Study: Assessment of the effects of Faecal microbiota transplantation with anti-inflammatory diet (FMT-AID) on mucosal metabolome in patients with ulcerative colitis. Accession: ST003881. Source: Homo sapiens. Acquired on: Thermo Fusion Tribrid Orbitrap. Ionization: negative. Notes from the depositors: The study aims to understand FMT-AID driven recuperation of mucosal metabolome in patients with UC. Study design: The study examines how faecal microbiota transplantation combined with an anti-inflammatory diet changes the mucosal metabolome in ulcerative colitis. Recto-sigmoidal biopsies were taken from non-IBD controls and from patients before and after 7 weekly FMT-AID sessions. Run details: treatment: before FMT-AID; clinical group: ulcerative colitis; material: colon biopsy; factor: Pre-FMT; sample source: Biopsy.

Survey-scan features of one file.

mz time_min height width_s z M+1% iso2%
177.9033 6.93 2.9e4 28 - - -
261.1250 6.93 2.1e4 45 - - -
289.8859 6.93 2.0e4 172 - - -
402.1351 6.93 1.5e4 10 - - -
197.9633 6.93 1.3e4 172 - - -
426.5620 6.93 1.3e4 76 - - -
243.1718 6.96 5.7e4 14 - - -
146.9613 6.96 3.8e4 181 - - -
565.2776 6.96 2.6e4 9 - - -
459.2403 6.96 2.2e4 10 - - -
575.3064 6.96 1.8e4 9 - - -
592.2967 6.96 1.8e4 10 - - -
529.3008 6.96 1.3e4 9 - - -
442.2318 6.99 2.1e5 7 1 18 -
325.5377 6.99 4.4e4 135 - - -
173.0092 6.99 3.3e4 144 - - -
630.3124 6.99 2.6e4 9 - - -
450.0813 6.99 2.4e4 57 - - -
463.1848 6.99 1.4e4 7 - - -
434.1315 7.02 2.1e5 23 1 18 -
712.8472 7.02 8.1e4 9 2 75 -
401.2052 7.02 5.3e4 9 - - -
413.2052 7.02 3.3e4 9 - - -
344.1835 7.02 2.4e4 12 - - -
462.0678 7.02 1.7e4 229 - - -
336.0436 7.02 1.4e4 33 - - -
333.1133 7.05 5.5e4 7 - - -
684.3417 7.05 3.3e4 9 2 90 -
708.8363 7.05 2.1e4 7 2 87 -
502.1194 7.05 1.9e4 17 - - -
215.0928 7.05 1.5e4 57 - - -
701.3652 7.05 1.4e4 12 - - -
661.8726 7.08 2.1e5 9 2 77 -
727.2719 7.08 8.2e4 7 1 38 -
510.2583 7.08 6.4e4 10 1 24 -
433.1740 7.08 4.2e4 9 - - -
316.1885 7.08 4.0e4 12 - - -
458.2634 7.08 2.9e4 12 - - -
668.2790 7.08 2.8e4 9 - - -
203.0928 7.08 2.1e4 16 - - -
